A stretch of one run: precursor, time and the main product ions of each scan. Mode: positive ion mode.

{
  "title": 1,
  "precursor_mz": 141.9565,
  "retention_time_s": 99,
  "mz_values": [95.0468, 97.9676, 104.0484, 110.0911, 113.0250, 113.0392, 113.1088, 114.0846, 115.0525, 115.9773, 116.0521, 117.0562, 118.0642, 118.9416, 121.0601, 127.0489, 128.0477, 128.9394],
  "intensity_values": [0.056, 0.063, 0.076, 0.056, 0.063, 0.055, 0.062, 0.056, 1.000, 0.050, 0.110, 0.568, 0.520, 0.070, 0.053, 0.053, 0.086, 0.085]
}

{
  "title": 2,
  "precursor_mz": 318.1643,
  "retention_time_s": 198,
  "mz_values": [120.0791, 125.0698, 129.1016, 130.0860, 147.1118, 157.0825, 181.0971, 199.1149, 217.1336, 226.1554, 227.1177, 244.1649, 245.1674, 255.1116, 286.1656, 300.1707, 301.1716, 318.1646],
  "intensity_values": [0.163, 0.084, 0.136, 0.112, 0.134, 0.081, 0.079, 0.276, 0.078, 0.070, 0.220, 0.533, 0.069, 0.276, 1.000, 0.267, 0.082, 0.073]
}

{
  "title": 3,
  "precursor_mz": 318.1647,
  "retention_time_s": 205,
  "mz_values": [120.0793, 125.0696, 129.1007, 130.0855, 147.1118, 153.1012, 181.0974, 199.1152, 217.1338, 227.1171, 244.1657, 245.1684, 255.1129, 264.1384, 286.1652, 300.1707, 301.1721, 318.1640],
  "intensity_values": [0.162, 0.081, 0.191, 0.104, 0.202, 0.095, 0.107, 0.292, 0.101, 0.215, 0.624, 0.090, 0.241, 0.088, 1.000, 0.385, 0.079, 0.128]
}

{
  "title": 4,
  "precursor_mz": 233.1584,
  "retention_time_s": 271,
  "mz_values": [112.0847, 120.0798, 129.1015, 130.0629, 132.0796, 144.0792, 146.0592, 157.1093, 158.0844, 159.0912, 174.1349, 181.0970, 183.1489, 188.0708, 213.8109, 215.0630, 225.1698, 233.1588],
  "intensity_values": [0.596, 0.296, 0.110, 0.245, 0.376, 0.242, 0.446, 0.469, 0.154, 1.000, 0.234, 0.109, 0.147, 0.998, 0.180, 0.208, 0.281, 0.157]
}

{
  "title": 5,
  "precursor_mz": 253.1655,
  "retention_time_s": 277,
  "mz_values": [112.0854, 115.0850, 126.1013, 130.0639, 132.0789, 146.0594, 159.0918, 170.0592, 188.0698, 188.1501, 189.0733, 205.0973, 221.1586, 225.1711, 237.8311, 238.1644, 239.1857, 253.1649],
  "intensity_values": [0.284, 0.240, 0.302, 0.656, 0.136, 0.282, 0.622, 0.220, 1.000, 0.344, 0.094, 0.094, 0.271, 0.092, 0.658, 0.259, 0.093, 0.163]
}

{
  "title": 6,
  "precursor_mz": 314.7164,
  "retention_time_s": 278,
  "mz_values": [100.0741, 114.0897, 115.0930, 142.0851, 143.0889, 150.1280, 171.1491, 185.1644, 188.1756, 189.1777, 196.1331, 213.1593, 214.1629, 220.1668, 227.1746, 241.1554, 301.2593, 305.2382],
  "intensity_values": [0.021, 0.958, 0.052, 1.000, 0.070, 0.052, 0.061, 0.215, 0.309, 0.032, 0.090, 0.537, 0.063, 0.084, 0.065, 0.027, 0.154, 0.031]
}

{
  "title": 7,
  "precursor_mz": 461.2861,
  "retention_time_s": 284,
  "mz_values": [98.0583, 110.0698, 126.0536, 169.1334, 170.1360, 178.1340, 195.1133, 197.1282, 198.1316, 223.1551, 229.1548, 251.1504, 263.1386, 264.1424, 360.1916, 361.1945, 459.2598, 461.2848],
  "intensity_values": [0.168, 0.402, 0.131, 0.591, 0.061, 0.081, 0.051, 0.528, 0.073, 0.229, 0.135, 0.258, 0.879, 0.155, 1.000, 0.229, 0.112, 0.062]
}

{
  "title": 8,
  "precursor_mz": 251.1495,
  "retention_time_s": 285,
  "mz_values": [95.0590, 103.0518, 112.0855, 115.0529, 115.0853, 117.0553, 130.0637, 131.0670, 132.0797, 142.0641, 143.0713, 157.1073, 159.0915, 160.0754, 170.0600, 183.1489, 202.0855, 225.1707],
  "intensity_values": [0.092, 0.091, 0.360, 0.332, 0.139, 0.188, 1.000, 0.109, 0.367, 0.253, 0.092, 0.121, 0.429, 0.272, 0.365, 0.095, 0.168, 0.155]
}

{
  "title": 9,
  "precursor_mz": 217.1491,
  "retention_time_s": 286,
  "mz_values": [99.0418, 100.0728, 110.0142, 110.0690, 115.0524, 115.9600, 117.0555, 130.0660, 131.0811, 133.0624, 146.0841, 160.0747, 169.0726, 175.1201, 178.1317, 184.0660, 197.0725, 202.0883],
  "intensity_values": [0.293, 0.448, 0.264, 0.489, 0.259, 0.264, 0.241, 0.431, 0.333, 0.437, 0.316, 1.000, 0.259, 0.247, 0.822, 0.230, 0.253, 0.287]
}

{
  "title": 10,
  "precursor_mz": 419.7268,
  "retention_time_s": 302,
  "mz_values": [116.0690, 133.0594, 149.0220, 155.0804, 183.1493, 213.0864, 217.1336, 230.1132, 231.1162, 240.1711, 245.1277, 252.1343, 337.2232, 338.2263, 365.2182, 366.2222, 399.2026, 400.2060],
  "intensity_values": [0.024, 0.047, 0.026, 0.133, 0.126, 0.112, 0.110, 1.000, 0.090, 0.032, 0.079, 0.080, 0.246, 0.049, 0.221, 0.034, 0.086, 0.028]
}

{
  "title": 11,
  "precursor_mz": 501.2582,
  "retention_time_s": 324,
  "mz_values": [116.0686, 133.0597, 155.0798, 183.1488, 213.0868, 230.1132, 231.1159, 233.1288, 261.1230, 337.2233, 365.2179, 408.1923, 501.2584],
  "intensity_values": [0.043, 0.037, 0.022, 0.031, 0.093, 1.000, 0.100, 0.028, 0.031, 0.078, 0.062, 0.021, 0.031]
}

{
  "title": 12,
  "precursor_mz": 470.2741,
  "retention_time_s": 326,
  "mz_values": [110.0718, 116.0690, 120.0791, 129.1014, 183.1483, 209.1283, 215.1386, 217.1326, 229.1545, 230.1121, 244.1277, 245.1291, 247.1443, 263.1393, 310.1760, 423.2606, 424.2635, 470.2751],
  "intensity_values": [0.112, 0.525, 0.235, 0.194, 0.136, 0.131, 0.513, 0.123, 1.000, 0.181, 0.207, 0.160, 0.195, 0.176, 0.169, 0.532, 0.181, 0.166]
}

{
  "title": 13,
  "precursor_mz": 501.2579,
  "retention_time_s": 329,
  "mz_values": [116.0691, 120.0792, 133.0603, 136.0741, 173.1279, 183.1486, 185.1652, 213.0861, 215.1373, 229.1543, 230.1133, 230.1588, 231.1163, 235.1440, 244.1293, 366.2202, 400.7170, 497.2725],
  "intensity_values": [0.404, 0.082, 0.160, 0.124, 0.126, 0.094, 0.072, 0.129, 0.186, 1.000, 0.785, 0.070, 0.104, 0.091, 0.138, 0.074, 0.081, 0.099]
}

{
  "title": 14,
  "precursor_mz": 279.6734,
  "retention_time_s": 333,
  "mz_values": [95.0839, 97.0983, 100.1108, 103.0538, 109.0975, 110.0676, 115.0861, 120.0794, 123.0787, 147.0542, 190.1193, 201.0465, 208.0899, 220.0913, 251.1534, 260.1944, 262.1642, 265.2545],
  "intensity_values": [0.559, 1.000, 0.353, 0.706, 0.360, 0.889, 0.463, 0.816, 0.353, 0.390, 0.375, 0.750, 0.595, 0.515, 0.382, 0.448, 0.390, 0.595]
}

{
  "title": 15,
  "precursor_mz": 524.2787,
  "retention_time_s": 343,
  "mz_values": [116.0682, 169.1338, 171.1128, 171.1500, 213.1227, 229.1543, 230.1582, 245.1125, 376.2202, 398.7425, 412.7429, 425.2079, 425.7083, 441.7627, 442.2654, 442.7675, 461.2713, 470.2751],
  "intensity_values": [0.076, 0.050, 0.045, 0.043, 0.055, 1.000, 0.092, 0.133, 0.052, 0.055, 0.062, 0.162, 0.079, 0.413, 0.186, 0.061, 0.059, 0.112]
}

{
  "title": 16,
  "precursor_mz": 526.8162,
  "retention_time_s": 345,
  "mz_values": [116.0684, 155.0807, 171.1112, 197.1272, 213.1238, 226.1554, 229.1546, 230.1574, 313.6906, 412.7428, 425.2097, 441.7645, 442.2641, 461.2671, 461.7687, 470.2747, 474.7430, 526.8167],
  "intensity_values": [0.113, 0.044, 0.042, 0.068, 0.046, 0.039, 0.910, 0.133, 0.047, 0.047, 0.076, 0.301, 0.233, 0.046, 0.049, 0.070, 0.059, 1.000]
}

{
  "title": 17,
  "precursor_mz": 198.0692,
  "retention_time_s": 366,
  "mz_values": [127.0532, 128.0479, 128.9482, 129.0566, 130.0640, 140.0468, 141.0573, 153.0549, 154.0639, 155.0663, 169.0747, 170.0816, 173.0290, 181.0757, 182.0829, 183.0860, 186.0380, 198.0691],
  "intensity_values": [0.072, 0.096, 0.050, 0.126, 0.166, 0.049, 0.064, 0.046, 0.667, 0.121, 0.128, 0.079, 0.162, 1.000, 0.564, 0.070, 0.102, 0.068]
}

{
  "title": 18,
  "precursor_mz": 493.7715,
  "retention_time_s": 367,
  "mz_values": [116.0692, 136.0748, 147.0776, 183.1477, 229.1546, 235.1441, 245.1293, 250.0896, 263.1380, 337.2233, 360.1906, 361.1981, 365.2172, 366.2217, 379.6964, 383.2313, 399.2016, 480.2827],
  "intensity_values": [1.000, 0.169, 0.066, 0.109, 0.216, 0.228, 0.105, 0.081, 0.184, 0.161, 0.145, 0.063, 0.193, 0.063, 0.082, 0.077, 0.086, 0.054]
}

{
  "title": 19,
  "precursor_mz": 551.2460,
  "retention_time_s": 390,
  "mz_values": [110.0696, 116.0688, 120.0793, 147.0799, 155.0811, 183.1501, 200.1372, 211.1454, 213.0903, 229.1552, 230.1135, 244.1299, 263.1395, 324.2282, 326.2038, 383.2274, 533.2363, 551.2452],
  "intensity_values": [0.270, 0.777, 0.370, 0.495, 0.308, 0.478, 0.245, 0.281, 0.239, 1.000, 0.522, 0.451, 0.289, 0.297, 0.495, 0.277, 0.368, 0.507]
}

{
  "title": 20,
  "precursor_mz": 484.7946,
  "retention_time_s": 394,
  "mz_values": [116.0689, 120.0805, 132.1007, 145.0954, 147.0772, 215.1384, 224.1400, 229.1513, 242.1507, 296.1945, 297.1862, 298.1750, 345.7140, 346.2138, 397.2437, 468.3184, 473.2772, 484.7878],
  "intensity_values": [0.339, 0.166, 0.920, 0.145, 0.335, 0.177, 0.133, 0.154, 0.390, 0.150, 1.000, 0.176, 0.882, 0.419, 0.312, 0.154, 0.233, 0.214]
}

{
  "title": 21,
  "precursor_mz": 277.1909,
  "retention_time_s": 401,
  "mz_values": [105.0674, 119.0834, 128.0611, 129.1004, 130.0697, 131.0727, 146.0958, 147.1013, 154.0611, 154.1383, 155.0586, 161.1049, 201.0450, 205.0757, 233.0706, 247.1010, 274.1056, 277.1916],
  "intensity_values": [0.400, 0.711, 0.377, 0.298, 0.395, 1.000, 0.312, 0.414, 0.340, 0.335, 0.302, 0.354, 0.972, 0.456, 0.912, 0.377, 0.326, 0.651]
}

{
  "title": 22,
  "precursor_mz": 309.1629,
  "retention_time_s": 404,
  "mz_values": [103.0524, 109.0076, 115.0521, 119.0835, 120.0793, 121.0087, 123.0258, 128.0600, 129.0687, 130.0761, 131.0797, 134.0174, 135.0248, 137.0222, 148.0325, 155.0596, 161.0419, 163.0581],
  "intensity_values": [0.127, 0.144, 0.154, 0.122, 0.162, 0.121, 0.108, 0.229, 0.824, 1.000, 0.113, 0.178, 0.669, 0.091, 0.132, 0.116, 0.403, 0.218]
}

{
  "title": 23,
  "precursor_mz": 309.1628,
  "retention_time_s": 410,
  "mz_values": [109.0096, 115.0529, 119.0843, 120.0794, 123.0261, 128.0613, 129.0685, 130.0766, 134.0173, 135.0251, 136.0274, 137.0199, 146.0968, 147.0266, 147.0781, 148.0336, 161.0420, 163.0581],
  "intensity_values": [0.195, 0.151, 0.082, 0.335, 0.061, 0.146, 0.530, 1.000, 0.179, 0.711, 0.131, 0.072, 0.063, 0.074, 0.071, 0.117, 0.371, 0.140]
}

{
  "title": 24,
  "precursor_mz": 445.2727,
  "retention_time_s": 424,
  "mz_values": [116.0686, 119.0841, 137.0215, 147.0792, 148.0830, 188.0692, 205.0959, 208.0961, 225.1225, 286.6862, 295.6931, 296.1925, 308.1592, 309.1630, 352.2337, 352.7350, 353.2401, 445.2743],
  "intensity_values": [0.026, 0.063, 0.019, 0.157, 0.022, 0.017, 0.015, 0.016, 0.024, 0.021, 0.060, 0.029, 0.082, 0.021, 0.151, 0.046, 0.014, 1.000]
}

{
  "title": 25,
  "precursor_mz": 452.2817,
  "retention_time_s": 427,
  "mz_values": [107.0486, 116.0690, 119.0841, 130.0752, 133.0856, 147.0794, 148.0815, 188.0697, 205.0962, 293.6930, 302.6999, 303.2048, 317.1978, 350.2402, 359.2423, 359.7410, 360.2437, 452.2821],
  "intensity_values": [0.013, 0.030, 0.063, 0.010, 0.013, 0.153, 0.016, 0.013, 0.013, 0.032, 0.045, 0.014, 0.015, 0.010, 0.107, 0.053, 0.017, 1.000]
}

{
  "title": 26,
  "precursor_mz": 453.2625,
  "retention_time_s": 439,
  "mz_values": [112.0842, 119.0840, 135.0259, 147.0796, 159.0907, 181.1342, 188.0696, 341.7058, 342.2078, 343.2279, 360.2227, 360.7245, 364.2240, 393.2172, 436.2686, 436.7697, 437.2717, 453.2632],
  "intensity_values": [0.031, 0.023, 0.023, 0.056, 0.034, 0.024, 0.037, 0.105, 0.031, 0.049, 0.044, 0.028, 0.032, 0.033, 0.218, 0.101, 0.024, 1.000]
}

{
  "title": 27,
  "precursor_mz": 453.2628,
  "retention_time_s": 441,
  "mz_values": [112.0854, 119.0836, 147.0788, 148.1106, 159.0917, 188.0704, 205.0988, 341.7060, 342.2086, 343.2294, 343.7304, 360.2220, 360.7224, 363.7241, 436.2689, 436.7706, 437.2729, 453.2628],
  "intensity_values": [0.027, 0.024, 0.055, 0.020, 0.020, 0.040, 0.022, 0.090, 0.035, 0.055, 0.024, 0.062, 0.023, 0.033, 0.243, 0.095, 0.027, 1.000]
}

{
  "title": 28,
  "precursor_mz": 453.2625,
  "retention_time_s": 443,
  "mz_values": [112.0858, 147.0793, 159.0912, 188.0708, 253.1652, 319.1573, 341.7058, 342.2074, 343.2288, 360.2228, 360.7238, 363.7244, 364.2247, 393.2162, 415.2585, 436.2686, 436.7700, 453.2627],
  "intensity_values": [0.044, 0.051, 0.030, 0.043, 0.022, 0.051, 0.079, 0.027, 0.037, 0.076, 0.022, 0.085, 0.023, 0.027, 0.030, 0.182, 0.067, 1.000]
}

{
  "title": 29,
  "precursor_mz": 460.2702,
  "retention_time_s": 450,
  "mz_values": [126.1010, 147.0791, 148.1107, 188.0706, 195.1496, 205.0974, 293.6957, 333.1736, 348.7134, 349.2157, 350.2361, 350.7386, 367.2307, 367.7312, 443.2766, 443.7776, 444.2792, 460.2704],
  "intensity_values": [0.026, 0.034, 0.018, 0.026, 0.018, 0.019, 0.023, 0.028, 0.118, 0.046, 0.059, 0.024, 0.051, 0.019, 0.292, 0.125, 0.042, 1.000]
}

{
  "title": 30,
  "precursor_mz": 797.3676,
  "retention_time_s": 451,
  "mz_values": [147.1113, 163.0569, 217.1328, 218.0998, 226.1552, 244.1653, 245.1276, 245.1688, 246.0941, 247.0973, 292.0826, 310.0922, 311.0953, 312.0896, 391.2326, 488.2865, 489.2899, 797.3721],
  "intensity_values": [0.069, 0.074, 0.073, 0.051, 0.073, 0.803, 0.071, 0.096, 0.488, 0.084, 0.049, 0.906, 0.181, 0.060, 0.090, 1.000, 0.227, 0.213]
}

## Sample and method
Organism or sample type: Photorhabdus
MS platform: impact
Preparation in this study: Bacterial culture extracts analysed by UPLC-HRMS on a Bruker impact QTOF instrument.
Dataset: Xenorhabdus Photorhabdus GoetheUni
